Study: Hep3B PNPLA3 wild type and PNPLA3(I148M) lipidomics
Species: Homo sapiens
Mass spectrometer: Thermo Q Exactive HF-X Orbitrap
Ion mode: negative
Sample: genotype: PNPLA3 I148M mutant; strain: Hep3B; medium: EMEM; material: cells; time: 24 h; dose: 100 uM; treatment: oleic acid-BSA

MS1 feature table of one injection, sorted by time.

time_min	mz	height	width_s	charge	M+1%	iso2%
15.23	288.9366	1.3e5	8	-	-	-
15.23	846.6698	1.2e5	19	1	36	-
15.23	221.1544	1.2e5	13	-	-	-
15.23	666.5138	1.1e5	9	1	31	-
15.23	339.1999	9.9e4	32	-	-	-
15.23	1340.0668	9.8e4	5	1	61	-
15.23	383.3533	7.6e4	12	-	-	-
15.23	579.5723	7.1e4	11	-	-	-
15.23	255.2329	6.8e4	13	-	-	-
15.23	414.8897	6.8e4	7	-	-	-
15.23	210.8837	6.4e4	14	-	-	-
15.23	285.9087	6.0e4	12	-	-	-
15.23	220.1466	6.0e4	11	-	-	-
15.23	396.8912	5.4e4	9	-	-	-
15.23	665.8557	5.3e4	3	-	-	-
15.23	242.1761	5.3e4	13	-	-	-
15.23	229.9057	5.0e4	26	-	-	-
15.23	239.9028	4.4e4	13	-	-	-
15.23	409.4052	4.1e4	9	-	-	-
15.23	497.4395	4.1e4	12	-	-	-
15.24	726.6467	3.6e5	9	1	26	-
15.24	523.5096	2.6e5	11	1	39	-
15.24	906.6348	2.3e5	5	1	46	-
15.24	702.5455	2.1e5	8	1	44	-
15.24	708.5475	1.8e5	6	-	-	-
15.24	277.1445	1.6e5	11	-	-	-
15.24	814.6425	1.5e5	9	1	59	-
15.24	510.4973	1.4e5	11	-	-	-
15.24	1314.0616	1.3e5	7	1	71	28
15.24	294.1792	1.3e5	13	-	-	-
15.24	440.8888	1.1e5	9	2	31	-
15.24	372.9015	1.0e5	9	-	-	-
15.24	872.6366	8.9e4	22	-	-	-
15.24	404.9295	8.7e4	10	-	-	-
15.24	582.8809	8.5e4	8	-	-	-
15.24	332.9220	8.1e4	9	-	-	-
15.24	757.6475	8.1e4	11	-	-	-
15.24	297.1530	7.8e4	58	-	-	-
15.24	493.4629	7.8e4	9	-	-	-
15.24	204.9701	7.8e4	12	-	-	-
15.24	733.5242	6.8e4	5	1	54	-
15.24	728.6003	6.7e4	9	-	-	-
15.24	706.5997	6.4e4	7	-	-	-
15.24	334.9973	6.2e4	11	-	-	-
15.24	552.5445	6.2e4	13	-	-	-
15.24	348.9541	5.8e4	13	-	-	-
15.24	849.6234	5.6e4	12	-	-	-
15.24	398.9121	5.2e4	6	-	-	-
15.24	462.3229	5.1e4	13	-	-	-
15.24	469.4537	5.1e4	13	-	-	-
15.24	424.9117	5.0e4	8	-	-	-
15.24	254.9168	4.7e4	4	-	-	-
15.24	479.4469	4.7e4	13	-	-	-
15.24	865.5787	4.3e4	8	-	-	-
15.24	312.1722	4.2e4	14	-	-	-
15.24	420.9058	4.2e4	8	-	-	-
15.24	296.8933	4.1e4	10	-	-	-
15.24	497.4580	4.0e4	15	-	-	-
15.26	228.9055	3.9e5	34	-	-	-
15.26	446.9058	2.8e5	10	-	-	-
15.26	452.9227	2.3e5	10	-	-	-
15.26	264.9344	2.1e5	12	-	-	-
15.26	362.9414	2.0e5	8	-	-	-
15.26	1084.7132	1.5e5	6	1	54	-
15.26	765.5701	1.2e5	9	1	53	-
15.26	300.9743	1.0e5	10	-	-	-
15.26	297.2435	8.8e4	11	-	-	-
15.26	727.5995	8.3e4	8	-	-	-
15.26	550.8644	8.2e4	8	-	-	-
15.26	400.9092	7.9e4	10	-	-	-
15.26	315.2540	7.8e4	13	-	-	-
15.26	394.8922	7.4e4	10	-	-	-
15.26	797.4121	7.1e4	5	-	-	-
15.26	336.9417	7.1e4	10	-	-	-
15.26	455.4107	7.0e4	13	-	-	-
15.26	773.6421	6.9e4	9	-	-	-
15.26	482.8769	6.1e4	12	-	-	-
15.26	311.2229	5.6e4	12	-	-	-
15.26	238.9317	5.6e4	9	-	-	-
15.26	328.9035	5.2e4	9	-	-	-
15.26	541.4833	5.1e4	16	-	-	-
15.26	250.1089	5.0e4	13	-	-	-
15.26	795.4119	5.0e4	4	-	-	-
15.26	306.9190	4.9e4	13	-	-	-
15.26	243.1964	4.6e4	11	-	-	-
15.26	576.8632	4.6e4	8	-	-	-
15.26	247.8195	4.3e4	16	-	-	-
15.26	302.8301	4.0e4	12	-	-	-
15.27	499.4356	1.8e5	15	1	36	-
15.27	514.8929	1.6e5	10	-	-	-
15.27	520.9102	1.5e5	13	-	-	-
15.27	970.7189	1.4e5	6	1	54	-
15.27	248.8846	7.8e4	7	-	-	-
15.27	409.3113	6.8e4	13	-	-	-
15.27	239.0923	6.8e4	17	-	-	-
15.27	507.4782	6.5e4	11	-	-	-
15.27	916.6553	5.6e4	5	-	-	-
15.27	468.8967	5.6e4	13	-	-	-
15.27	685.5893	5.2e4	16	-	-	-
15.27	761.6052	5.2e4	11	-	-	-
15.27	624.8688	4.5e4	4	-	-	-
15.27	536.8844	4.5e4	12	-	-	-
15.27	535.5098	4.3e4	12	-	-	-
15.27	212.8815	4.1e4	13	-	-	-
15.29	527.4670	2.4e5	15	1	42	-
15.29	329.0327	2.0e5	42	-	-	-
15.29	596.5626	1.9e5	5	1	42	-
15.29	248.9729	1.7e5	32	-	-	-
15.29	555.4989	1.5e5	14	-	-	-
15.29	864.5751	9.3e4	6	-	-	-
15.29	826.5589	9.2e4	8	-	-	-
15.29	820.6076	7.3e4	23	1	57	-
15.29	1208.7897	6.6e4	6	-	-	-
15.29	700.6105	5.8e4	6	-	-	-
15.29	584.5332	4.1e4	15	-	-	-
15.30	796.5491	5.9e4	8	-	-	-
15.32	1068.6872	1.5e5	6	1	72	35
15.32	890.5885	6.3e4	14	-	-	-
15.32	777.5311	5.7e4	5	-	-	-
15.35	1032.7213	2.3e5	7	1	72	29
15.35	824.6630	1.7e5	6	1	49	16
15.35	938.6559	1.5e5	6	1	45	20
15.35	768.5974	7.4e4	6	-	-	-
15.35	664.5501	5.4e4	5	-	-	-
15.36	1187.7510	1.2e5	12	1	64	26
15.36	873.6399	4.0e4	19	-	-	-
15.38	869.6792	1.2e5	20	-	-	-
15.38	839.6195	5.4e4	20	1	70	50
15.39	1466.9098	3.7e5	7	1	84	41
15.39	820.5879	1.2e5	7	1	53	-
15.39	875.6866	4.8e4	14	1	66	-
15.41	271.0161	2.2e5	22	-	-	-
15.41	763.6050	9.4e4	28	-	-	-
15.42	757.6235	4.4e4	14	-	-	-
15.44	819.6519	1.5e5	19	-	-	-
15.44	818.5912	4.0e4	10	-	-	-
15.46	846.6238	3.3e5	29	1	59	-
15.46	696.6156	4.3e4	8	-	-	-
15.46	842.6303	4.1e4	20	-	-	-
15.47	816.6126	1.7e5	28	-	-	-
15.47	1255.7724	6.8e4	8	1	77	40
15.49	1246.7659	1.3e5	6	1	74	58
15.49	300.0966	1.3e5	24	-	-	-
15.49	846.5637	1.2e5	7	1	59	-
15.49	944.7037	9.9e4	7	1	70	-
15.49	1058.6979	8.9e4	8	1	81	-
15.49	908.6435	7.8e4	7	-	-	-
15.49	914.5504	6.2e4	8	1	52	-
15.49	742.6326	4.7e4	20	-	-	-
15.49	1314.7522	4.6e4	6	1	71	-
15.49	786.5295	4.1e4	20	-	-	-
15.49	650.5174	4.1e4	20	-	-	-
15.50	808.5871	2.9e5	6	1	46	21
15.50	654.5603	2.7e5	7	-	-	-
15.50	681.5797	2.3e5	8	1	47	-
15.50	840.6583	2.1e5	7	1	55	18
15.50	618.5831	1.7e5	6	1	56	-
15.50	859.5869	1.4e5	27	1	70	27
15.50	656.5614	8.9e4	10	1	47	-
15.50	764.6055	8.9e4	10	1	45	-
15.50	1331.8186	7.0e4	6	1	79	43
15.50	1132.7723	5.4e4	6	1	54	-
15.52	1369.8571	3.0e5	8	1	78	36
15.52	212.9105	2.2e5	41	-	-	-
15.52	820.6074	7.5e4	15	-	-	-
15.52	1437.8451	6.8e4	8	1	66	35
15.52	221.8785	6.3e4	20	-	-	-
15.52	407.1688	6.2e4	23	-	-	-
15.52	230.9314	5.6e4	21	-	-	-
15.52	595.3253	4.2e4	8	-	-	-
15.53	678.6046	3.8e5	6	1	47	11
15.53	746.5911	2.4e5	4	1	60	-
15.53	848.6230	1.0e5	15	1	48	-
15.53	958.6285	9.7e4	6	1	53	32
15.53	910.6545	7.7e4	32	-	-	-
15.53	430.0693	4.6e4	33	-	-	-
15.53	650.5737	4.2e4	5	-	-	-
15.55	690.5661	2.6e5	7	1	46	-
15.55	730.5766	1.0e5	8	1	49	-
15.55	220.8772	9.5e4	20	-	-	-
15.55	1182.7734	8.0e4	6	1	94	-
15.55	218.8776	5.8e4	20	-	-	-
15.55	685.5066	5.1e4	23	1	47	-
15.56	622.5784	3.0e5	7	1	44	10
15.58	655.5635	2.3e5	8	-	-	-
15.58	822.6035	1.3e5	12	-	-	-
15.58	783.6394	7.2e4	7	-	-	-
15.58	719.5873	7.1e4	21	-	-	-
15.59	628.5446	2.5e5	6	1	46	31
15.59	592.5676	1.5e5	6	1	36	-
15.59	752.5501	1.1e5	6	1	47	-
15.59	715.6133	4.5e4	21	1	64	-
15.61	224.8800	5.7e4	21	-	-	-
15.61	244.9006	5.3e4	35	-	-	-
15.63	979.6356	4.9e4	9	-	-	-
15.63	629.4436	4.4e4	20	-	-	-
15.64	1192.7939	2.1e5	5	1	60	28
15.64	911.6492	1.8e5	11	1	55	-
15.64	866.6293	1.2e5	15	1	74	-
15.64	738.5853	5.6e4	4	-	-	-
